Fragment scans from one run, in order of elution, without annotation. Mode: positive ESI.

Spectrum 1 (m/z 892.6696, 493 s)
892.6762:100 834.7064:1 834.6023:18 810.6031:2 791.6244:1 184.0733:10

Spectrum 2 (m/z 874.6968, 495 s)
816.6426:100 689.6390:95 184.0725:12

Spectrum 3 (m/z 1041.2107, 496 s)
1041.2091:23 982.6343:46 981.6315:88 858.6382:39 857.6396:100

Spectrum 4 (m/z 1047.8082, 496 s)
1041.7056:5 1040.6899:6 1030.7812:89 857.6301:8 651.5350:100 623.5046:7 282.2783:49 184.0727:13

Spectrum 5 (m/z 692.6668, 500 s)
675.5861:7 675.5511:4 674.6545:6 657.5798:5 619.5162:10 577.5184:100 454.4116:5 262.2515:5 59.0677:6 59.0620:7

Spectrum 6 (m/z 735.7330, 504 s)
735.7343:76 648.6251:7 630.6164:18 185.0759:14 184.0733:100 88.1127:22

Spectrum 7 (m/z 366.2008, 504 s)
366.2001:27 324.1906:7 279.0933:100 223.1082:12 201.0439:19 88.1134:39

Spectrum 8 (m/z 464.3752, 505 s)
464.3687:100 447.1161:3 447.1047:7 149.0196:6 88.1125:9 74.0979:64

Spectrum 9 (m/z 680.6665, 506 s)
680.6652:100 663.4520:31 662.6448:1 607.3900:10 604.5969:5 551.3278:7 495.2663:5 59.0626:12

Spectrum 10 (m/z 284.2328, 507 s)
284.2360:83 267.2011:9 267.1808:25 267.1426:19 267.1100:15 249.1882:15 242.1374:9 239.1596:9 239.1465:38 225.1187:17 225.0840:11 224.1089:28 224.0191:25 199.1841:16 197.1306:15 161.0978:11 155.0389:9 140.0751:10 139.0990:11 133.0883:16 98.9797:11 88.1136:100

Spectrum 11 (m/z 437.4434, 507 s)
437.4401:96 419.2423:19 392.2944:76 392.2694:12 391.2835:11 368.1870:14 367.1809:21 350.3416:15 339.2952:7 280.1596:27 262.1506:6 256.9888:15 167.0338:20 167.0248:7 150.0265:37 149.0227:68 88.1230:22 88.1121:100 71.0803:11

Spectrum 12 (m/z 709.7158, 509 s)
709.7131:100 692.4653:1 691.6318:1 664.4642:2 664.4430:6 650.5109:1 649.5257:1 622.6155:7 619.8101:1 615.5919:1 604.6272:2 604.5997:12 552.3442:1 413.2643:1 283.2624:1 264.2654:5 88.1128:15 59.0621:4

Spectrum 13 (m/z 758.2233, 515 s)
758.2192:100 503.1054:11 429.0867:7 415.0360:5 355.0705:5 341.0172:7 326.9656:1 295.1015:1 281.0504:15 266.9978:1 221.0828:3 207.0308:1 184.0721:2 147.0654:1

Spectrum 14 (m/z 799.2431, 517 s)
799.2482:100 785.5829:7 784.5683:7 782.5760:9 760.5786:6 756.4937:6 740.5691:15 740.4819:6 739.6038:4 739.5110:5 594.5968:5 594.5764:4 409.3071:4 392.2847:52 391.2828:75 280.1605:4 279.1607:9 261.1470:6 184.0730:4 167.0337:6 149.0229:19 59.0637:7

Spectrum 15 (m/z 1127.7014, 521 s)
1127.6982:100 1069.7371:14 1068.7533:2 1042.7189:22 1010.6732:3 983.6496:3 886.6809:1 859.6488:3

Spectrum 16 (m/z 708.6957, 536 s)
708.6975:100 691.7133:4 673.7059:2 663.4526:4 650.6295:2 649.5553:1 632.6313:2 631.5449:3 607.4047:2 603.5423:2 603.5229:2 542.8438:3 495.2793:2 435.3398:1 413.2609:2 411.3466:5 409.3365:1 409.3217:2 367.2007:2 264.2543:1 184.0747:3 59.0628:8

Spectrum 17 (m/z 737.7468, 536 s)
737.7491:100 720.5957:9 720.5733:5 720.5250:22 702.5777:83 684.5638:12 677.4613:13 650.6396:10 632.6576:5 632.6230:17 614.6272:4 579.5353:28 432.2873:30 431.2804:13 367.1933:6 347.2713:6 186.0800:10 185.0732:8 184.0732:29 179.9996:8 179.0002:10 88.1127:26

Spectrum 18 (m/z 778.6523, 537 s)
778.6548:100 761.6407:9 743.6206:98 725.6072:7 637.5518:5 491.3416:4 489.3210:5 473.3253:28 237.0412:6 221.0474:17 193.0146:5

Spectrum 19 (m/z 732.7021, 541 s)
732.6966:100 715.5901:95 547.3359:5 463.3083:21 445.2961:10 373.2768:19 211.0282:7 193.0162:16 184.0731:49 120.9962:15 88.1133:15

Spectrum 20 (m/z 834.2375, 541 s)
834.2335:100 831.9267:1 357.0674:6 356.0685:5 355.0714:9 341.0207:2 283.0551:1 282.0488:1 281.0503:4 221.0825:2 184.0724:27

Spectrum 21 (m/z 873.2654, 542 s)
873.2641:100 814.4812:2 813.4262:1 786.6241:1 786.5986:5 688.6362:3 688.6151:1 687.6413:1 687.6191:1 543.8646:1 367.1921:1 185.0732:1 184.0716:4 59.0638:4

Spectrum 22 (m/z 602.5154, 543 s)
602.5188:100 417.2688:1 212.1177:2 88.1132:23

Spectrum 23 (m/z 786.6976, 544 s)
786.6942:100 727.5286:3 699.5931:3 699.4922:3 184.0730:60 88.1134:12

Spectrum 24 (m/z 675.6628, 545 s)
675.6661:10 640.6274:100 360.3526:21

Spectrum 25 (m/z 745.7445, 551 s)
745.7379:100 184.0742:3 88.1132:59 88.0770:3

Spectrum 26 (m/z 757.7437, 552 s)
757.7411:100 698.4778:2 697.5871:12 338.2437:3 337.2384:4 100.1129:28 83.0869:2

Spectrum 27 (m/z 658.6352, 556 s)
658.6324:10 640.6279:100 360.3524:14

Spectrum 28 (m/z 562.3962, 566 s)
562.4026:100 116.1396:2 88.1145:16

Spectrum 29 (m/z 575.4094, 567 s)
575.4064:100 502.4648:8 493.3302:2 391.3286:3 368.2009:2 325.2795:4 237.1113:6 207.1066:2 203.1737:3 197.0798:30 185.1326:1 173.1322:2 163.1453:3

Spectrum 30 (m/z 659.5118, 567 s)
657.4132:13 641.4893:9 627.4844:9 586.5525:12 509.3665:6 509.3505:8 413.2834:8 413.2648:5 395.3665:10 315.1907:7 309.1646:9 271.2469:6 259.2320:6 239.1128:8 237.1108:22 209.0819:7 197.0825:100 181.0853:10 167.0753:6 154.0631:6 149.1303:14 123.1181:6

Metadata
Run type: pooled QC
Project: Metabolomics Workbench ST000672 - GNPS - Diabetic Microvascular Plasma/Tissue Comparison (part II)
